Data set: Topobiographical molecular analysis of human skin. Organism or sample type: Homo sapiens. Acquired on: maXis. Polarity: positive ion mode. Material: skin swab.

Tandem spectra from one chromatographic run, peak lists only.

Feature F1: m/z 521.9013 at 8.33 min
510.891:100 519.403:91 511.395:74 173.153:45 513.370:44 519.908:30 243.177:25 511.892:25 272.195:24 513.873:22 115.112:18 269.718:18 514.379:18 512.394:18 214.152:17 231.195:16 295.221:16 407.299:16 233.175:15 117.091:13 298.752:11 365.285:11 393.231:11 481.369:11 270.706:10 301.220:10 514.349:10

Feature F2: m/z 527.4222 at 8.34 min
518.890:100 519.391:74 521.370:47 524.862:31 521.875:27 519.892:25 524.362:24 133.087:20 493.393:16 525.368:14 245.137:12 254.143:12 386.366:12 522.377:12 243.156:11 522.731:11 270.222:11 341.341:11 520.398:10 525.408:10 524.484:10 198.248:9 134.090:9 484.348:9 125.097:8 179.853:8 510.880:8 522.874:8 157.120:8 193.158:8 222.143:8

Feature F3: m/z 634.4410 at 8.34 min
554.461:100 555.463:55 537.432:36 559.415:28 538.441:20 309.194:12 556.472:10 201.108:9 318.326:8 539.440:7 109.098:7 374.181:7 577.889:7 629.466:7 124.986:6 270.291:6 514.924:6 614.892:6 108.083:6 497.284:6 221.142:6 326.353:6 133.085:5 195.103:5 231.122:5 472.277:5 472.869:5 619.467:5 634.441:5 557.481:5 245.138:4 377.216:4

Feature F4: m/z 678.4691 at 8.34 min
598.491:100 599.493:69 603.445:50 365.136:21 581.466:15 377.201:12 582.481:10 337.101:9 583.475:9 675.493:7 600.495:6 604.453:6 664.432:6 214.176:5 385.245:5 676.604:5 355.181:5 305.156:5 367.153:5 397.413:5 415.346:5 512.414:5 658.444:5 663.458:5 105.034:5 113.098:5 133.086:5 178.114:5 193.114:5 307.121:5 599.606:5 607.401:5 213.113:4 227.200:4 443.329:4 283.259:4

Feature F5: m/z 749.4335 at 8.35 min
629.458:100 648.473:70 630.462:40 649.479:38 243.178:30 631.463:26 239.079:21 309.282:21 622.431:16 647.467:16 661.360:16 233.191:15 747.545:15 161.090:14 151.037:13 195.081:13 511.887:13 191.126:13 287.147:13 650.485:13 186.989:12 541.410:12 626.527:12 747.931:12 121.068:12 199.170:12 256.224:12 326.174:12 622.820:12 147.114:11 173.161:11 297.240:11 309.123:11 309.233:11 353.727:11 655.672:11

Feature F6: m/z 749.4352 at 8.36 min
629.460:100 630.463:44 649.471:35 648.470:29 239.092:16 647.470:13 645.441:12 669.505:10 309.125:9 177.163:8 270.222:8 131.003:8 336.765:8 664.268:8 405.295:7 115.071:7 327.756:7 433.277:7 483.311:7 543.419:7 631.462:7 121.100:7 238.068:7 289.242:7 369.267:7 375.216:7 482.385:7 581.405:7 586.440:7 688.962:7 148.982:6 151.036:6 213.116:6 221.085:6 301.717:6 456.367:6

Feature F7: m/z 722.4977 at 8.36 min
642.517:100 643.517:74 626.516:34 647.466:31 625.494:23 627.525:16 715.020:15 644.527:12 121.065:10 716.979:10 227.204:9 361.162:9 255.241:9 626.587:9 720.383:9 145.124:8 180.978:8 720.470:8 186.125:8 582.474:8 124.988:8 177.004:8 189.173:8 284.267:8 291.221:8 309.743:8 598.471:8 601.448:8 719.342:8 121.103:7 201.165:7 377.326:7 388.291:7 451.305:7 578.204:7 628.519:7

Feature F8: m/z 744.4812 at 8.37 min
647.470:100 648.474:52 649.474:14 629.459:12 663.440:7 185.134:7 214.153:6 643.529:4 175.181:4 603.441:4 664.435:4 604.455:3 601.433:3 239.086:3 665.468:3 691.500:3 725.566:3

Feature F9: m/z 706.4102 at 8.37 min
585.435:100 586.436:40 283.113:11 365.135:10 287.150:9 587.438:9 601.429:8 361.266:8 405.296:8 239.084:7 602.423:7 541.412:7 588.447:7 266.098:7 309.128:6 411.237:6 668.495:6 204.162:6 604.449:6 585.345:5 377.214:5 625.427:5 215.097:5 327.083:5 626.515:5 231.137:5 704.794:5 133.066:5 267.104:5 364.286:5 199.095:4 263.864:4 317.245:4 405.076:4 625.473:4 704.329:4

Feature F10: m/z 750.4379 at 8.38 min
629.461:100 630.460:40 239.090:9 586.463:7 650.485:7 645.456:7 747.553:7 221.071:6 173.151:6 283.119:6 257.001:5 449.321:5 541.421:5 631.461:5 669.452:5 175.141:5 337.102:5 647.463:5 748.563:5 729.816:4 537.367:4 649.474:4 372.318:4 629.312:4 101.097:4 178.093:4 240.083:4 261.168:4 310.132:4 474.271:4 200.978:4 742.471:4 103.076:3 284.133:3 309.137:3 388.271:3

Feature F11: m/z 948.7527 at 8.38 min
931.690:100 275.199:66 346.196:56 368.190:56 823.567:56 133.084:51 291.214:51 404.172:51 927.685:51 229.149:49 335.183:49 365.133:49 730.590:49 101.059:46 327.191:46 425.310:46 467.343:46 749.416:46 932.701:46 691.495:41 867.602:41 946.701:39 939.599:37 945.498:34

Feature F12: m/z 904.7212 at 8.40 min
887.663:100 133.086:98 779.561:90 478.341:63 888.665:61 768.592:59 147.117:56 174.153:56 333.870:56 339.089:56 603.477:54 901.059:54 258.095:49 649.445:49 902.599:49 145.103:46 327.813:46 395.944:46 415.230:46 763.491:46 818.613:46 780.559:44 749.435:41 749.386:39 824.571:32

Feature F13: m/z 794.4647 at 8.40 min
673.484:100 674.491:33 792.601:21 239.088:17 309.134:17 629.463:16 693.499:13 675.488:13 791.554:12 389.294:11 204.153:10 367.347:10 650.170:10 142.941:10 265.102:10 544.295:10 706.372:10 270.209:10 310.128:10 689.504:10 694.508:10 201.111:9 353.155:9 517.743:9 674.690:9 195.064:9 367.206:9 385.143:9 483.368:9 746.561:9 779.561:9 791.458:9 313.178:8 514.396:8 698.423:8 283.114:8

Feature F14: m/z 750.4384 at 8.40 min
629.460:100 630.468:42 645.459:16 585.431:11 630.554:11 239.081:10 287.154:9 662.348:9 747.548:9 540.383:8 107.008:8 327.752:8 405.293:8 101.059:7 743.043:7 151.037:7 171.102:7 193.042:7 647.443:7 117.067:6 126.064:6 201.086:6 325.054:6 463.324:6 469.352:6 646.464:6 251.195:6 291.204:6 365.269:6 389.063:6 397.362:6 476.091:6 484.846:6 500.770:6 541.409:6 583.422:6

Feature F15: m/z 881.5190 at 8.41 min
749.407:100 761.538:97 762.539:63 780.553:54 794.448:30 793.420:23 115.073:20 673.498:20 879.405:20 317.131:20 329.164:19 181.098:18 209.118:18 674.411:18 781.557:18 684.330:17 793.993:17 840.222:17 862.369:17 337.111:16 360.917:16 652.392:16 111.046:15 131.071:15 195.059:15 321.872:15 691.489:15 750.417:15 221.084:15 629.455:15 795.411:15 802.596:14 283.266:13 674.472:13 863.578:11 779.544:11

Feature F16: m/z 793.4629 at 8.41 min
673.487:100 674.486:70 675.493:28 693.500:23 239.080:20 629.458:17 690.486:17 309.124:17 585.427:15 301.724:14 692.502:14 488.267:13 694.508:13 791.523:13 788.909:12 158.059:12 673.353:12 789.620:12 790.677:12 287.145:11 605.790:11 645.509:11 121.103:11 227.152:11 261.110:11 283.116:11 324.209:11 367.195:11 479.307:11 508.357:11 147.003:10 199.097:10 283.246:10 301.026:10 321.145:10 353.152:10

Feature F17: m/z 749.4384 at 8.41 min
629.463:100 630.463:22 747.503:19 239.088:14 649.466:14 669.524:13 647.464:12 746.547:12 670.514:11 719.433:11 221.080:10 309.131:10 169.121:10 263.125:10 267.240:10 283.105:9 283.299:9 626.975:9 631.481:9 658.543:9 142.941:9 307.888:9 717.776:9 103.978:8 374.161:8 648.470:8 669.443:8 153.052:8 183.097:8 264.244:8 476.300:8 500.334:8 131.003:7 231.190:7 284.022:7 352.726:7

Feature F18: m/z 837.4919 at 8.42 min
717.511:100 736.525:54 718.522:36 735.513:35 757.564:34 737.533:27 265.098:27 524.360:23 185.131:23 390.905:22 159.113:20 519.327:19 719.519:19 246.937:19 248.925:19 397.199:19 493.293:19 749.398:19 835.584:19 354.753:18 481.233:18 835.043:18 739.781:17 833.590:17 105.070:16 109.098:16 206.015:16 277.175:16 283.262:16 493.249:16 799.870:16 816.532:16 227.062:15 269.167:15 507.283:15 583.989:15

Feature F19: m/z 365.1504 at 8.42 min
243.095:100 151.096:69 121.100:66 317.245:62 163.029:59 302.715:59

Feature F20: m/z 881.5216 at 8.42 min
780.549:100 761.539:69 779.542:43 781.560:41 749.415:38 879.640:27 762.540:25 417.193:24 843.608:24 793.450:23 277.099:22 349.228:21 673.477:21 719.487:21 750.418:21 878.549:21 629.484:20 674.484:20 330.215:19 429.313:18 629.362:18 287.157:17 310.125:17 585.415:17 638.507:17 732.574:17 849.051:17 353.159:15 865.613:15 879.499:15 763.554:14 819.516:14

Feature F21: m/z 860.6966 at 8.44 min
843.641:100 844.641:55 780.544:53 845.636:44 779.557:41 413.268:39 823.644:39 171.137:38 385.237:38 291.218:36 127.142:34 429.956:34 489.363:34 735.516:34 125.059:33 177.112:31 188.129:31 241.108:31 308.164:31 524.300:31 856.430:31 164.081:30 207.087:30 222.110:30 263.093:30 517.440:30 708.305:30 471.329:28 842.629:28 466.370:27 717.370:27 857.591:23

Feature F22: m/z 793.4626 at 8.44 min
673.485:100 149.021:47 391.291:31 791.578:29 674.478:29 261.146:24 309.296:19 167.035:17 643.884:16 413.282:16 692.494:16 215.161:15 243.054:15 477.357:15 377.407:14 175.132:14 244.174:14 265.095:14 364.768:14 463.243:14 309.266:13 493.346:13 788.278:13 195.064:12 221.067:12 239.094:12 322.293:12 344.998:12 375.185:12 413.365:12 787.174:12 129.064:12 222.184:12 520.411:12 621.424:12 790.562:12

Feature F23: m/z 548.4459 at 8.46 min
539.913:100 540.411:49 173.152:35 298.737:25 540.916:22 117.094:18 543.398:16 269.719:15 413.275:12 414.279:12 463.366:12 231.198:12 295.226:12 356.791:12 542.902:12 243.174:11 214.150:10 307.742:10 133.101:10 389.279:10 427.309:10 528.497:10 95.009:9 233.169:9 290.240:9 301.137:9 445.326:9 532.499:9 539.500:9 542.399:9 285.941:9 383.222:9 394.806:9 407.316:9 531.894:9 544.393:9

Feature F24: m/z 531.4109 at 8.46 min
141.114:100 117.090:17 112.085:16 111.046:8 155.106:8 142.121:8 166.130:8 127.073:8 168.982:8 173.153:8 183.129:8 277.149:8 497.389:8 175.136:7 187.149:7 510.229:7 511.501:7 110.070:7 165.127:7 196.977:7 238.875:7 176.132:7 210.116:7 268.965:7 337.093:7 499.423:7 99.078:6 208.994:6 498.383:5 529.375:4

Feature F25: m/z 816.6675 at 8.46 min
429.240:100 799.598:24 430.241:18 800.618:17 227.201:14 814.630:14 691.501:12 107.963:12 323.183:11 328.746:11 731.552:11 429.086:11 177.118:10 229.167:10 367.370:10 376.206:10 123.119:10 409.224:9 367.332:9 394.849:9 429.956:9 547.333:9 814.874:9 165.125:8 227.125:8 297.317:8 405.965:8 133.087:8 334.166:7 413.268:7 477.340:7 341.350:7 654.570:7 735.531:7 692.503:7 814.542:6

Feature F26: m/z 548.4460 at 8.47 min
539.911:100 540.412:72 542.391:38 173.155:31 542.895:31 270.221:22 540.910:19 296.225:16 115.112:15 231.195:15 543.397:15 241.191:15 356.780:14 116.116:14 117.089:13 269.719:13 243.173:12 369.270:11 295.225:11 417.311:10 541.432:10 214.170:9 327.758:9 287.289:9 298.739:9 175.161:9 359.777:9 388.266:9 532.467:9 115.073:8 348.282:8 540.493:8

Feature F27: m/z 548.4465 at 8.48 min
539.913:100 540.416:64 173.153:32 540.918:28 542.391:24 269.719:16 327.759:13 117.090:12 295.227:11 541.414:11 115.111:10 231.194:9 385.797:9 299.245:8 543.396:8 298.737:8 539.498:7 542.897:7 233.173:6 234.172:6 301.222:6 328.258:5 243.178:5 272.709:5 359.273:5 482.866:5 174.157:5

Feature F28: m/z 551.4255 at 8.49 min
548.930:100 539.912:87 548.424:76 540.416:73 542.389:64 549.430:63 540.914:48 115.111:39 173.154:38 233.172:30 542.897:25 214.156:20 269.715:19 231.195:16 299.244:15 295.231:15 298.744:12 117.087:11 175.135:11 270.219:11 272.198:11 370.268:11 539.498:11 174.157:10 291.223:10 534.460:10

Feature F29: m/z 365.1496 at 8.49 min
231.225:100 157.108:88 189.113:80 319.299:76 243.100:72

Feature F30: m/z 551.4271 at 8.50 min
540.414:100 539.911:74 548.928:69 548.426:63 542.390:61 549.428:48 173.154:44 540.917:41 542.892:36 214.155:25 117.091:25 115.111:23 231.195:22 543.390:21 243.177:19 272.197:17 298.742:15 289.236:15 269.717:15 541.931:13 185.137:12 233.173:12 518.988:12 272.705:11 295.225:11 241.200:10 301.217:10 299.745:9 327.762:9 175.131:9 359.264:8 544.523:8

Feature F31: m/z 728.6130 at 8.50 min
711.561:100 337.102:62 712.562:55 227.133:26 570.466:25 173.108:24 177.113:24 158.079:21 233.166:19 447.390:19 310.198:18 415.257:18 570.932:18 691.523:18 239.147:18 254.290:18 455.781:18 483.364:18 605.497:18 249.172:17 327.335:17 356.237:17 403.237:17 415.299:17 592.460:17 95.084:16 229.149:16 249.104:16 313.154:16 340.288:16 407.372:16 452.243:16 610.802:16 640.272:16 699.407:16 711.502:16

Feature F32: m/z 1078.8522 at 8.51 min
173.154:100 231.185:68 347.281:55 566.783:38 233.166:33 296.925:32 355.168:30 267.162:29 289.238:29 589.402:29 934.055:29 981.422:29 1017.125:29 1075.737:26

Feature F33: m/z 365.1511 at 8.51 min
159.030:100 231.851:88 298.898:88

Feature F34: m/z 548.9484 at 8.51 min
539.913:100 540.416:55 173.154:25 540.915:17 269.721:14 542.393:13 327.762:13 241.200:11 542.888:11 117.091:10 214.156:10 233.176:10 115.112:10 541.417:10 231.196:10 250.197:9 175.130:8 289.235:8 298.740:7 330.231:7 414.821:7 272.192:6 249.204:6 542.628:6 174.160:6 541.920:5 348.283:5

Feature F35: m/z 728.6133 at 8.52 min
337.105:100 711.557:73 133.084:36 713.562:32 309.285:27 712.558:27 725.545:21 484.364:21 711.628:21 228.118:20 691.473:20 227.126:19 338.103:19 212.058:17 221.145:17 341.338:17 129.089:16 177.118:16 226.090:16 265.154:16 553.382:16 205.083:16 386.796:16 447.394:16 601.404:16 164.982:15 200.142:15 385.213:15 451.348:15 121.100:14 167.177:14 227.203:14 317.709:14 405.354:14 407.361:14 413.258:14

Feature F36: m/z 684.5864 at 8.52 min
667.534:100 668.540:67 221.140:46 385.367:43 341.347:40 664.465:31 161.115:27 408.279:26 416.253:26 427.284:26 395.248:24 664.099:23 177.112:22 212.040:22 233.169:22 651.524:22 283.175:21 291.221:21 401.259:21 617.586:21 333.177:20 353.843:20 647.448:20 119.085:19 199.117:19 220.147:19 255.219:19 386.229:19 677.948:19 133.085:18 682.457:18 623.522:17 415.242:16 633.475:16 681.498:16 681.455:14

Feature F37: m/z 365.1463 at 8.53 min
243.103:100 343.048:43 359.811:43 363.277:39

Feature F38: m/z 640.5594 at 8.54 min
623.507:100 624.511:61 253.286:35 341.342:35 638.447:23 101.059:22 177.113:21 637.533:21 561.028:21 469.364:20 601.443:20 342.340:19 411.274:19 217.157:18 368.203:18 386.379:18 397.762:18 265.165:17 371.227:17 413.264:17 227.200:17 239.130:17 253.216:17 284.257:17 291.221:17 133.092:16 213.113:16 369.026:16 369.255:16 625.457:16 249.147:15 385.229:13 602.436:13 623.445:11

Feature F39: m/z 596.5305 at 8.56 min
579.479:100 580.485:57 133.083:28 580.529:27 327.204:20 221.138:18 117.091:17 341.346:17 581.514:15 177.107:14 298.278:14 173.147:11 580.214:11 458.395:11 578.462:11 294.208:11 578.508:11 265.125:10 279.241:10 450.157:10 499.214:10 309.201:10 357.213:10 576.308:10 141.166:9 227.203:9 276.206:9 302.169:9 342.337:9 475.419:9 141.108:9 338.105:9 356.312:9 399.394:9 491.422:9 538.397:9

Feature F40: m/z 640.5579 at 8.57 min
623.514:100 371.236:45 624.506:41 337.093:38 423.355:27 625.520:27 135.004:24 233.169:24 317.252:22 385.376:22 198.991:20 211.248:20 559.409:20 581.477:20 438.986:19 156.021:18 157.125:18 177.113:18 193.908:18 211.100:18 221.140:18 283.276:18 379.793:18 512.292:18 251.123:17 277.232:17 559.606:17 589.204:17 133.091:15 341.349:15 369.345:15 637.407:15 638.543:15 372.229:14 604.528:14 265.169:13
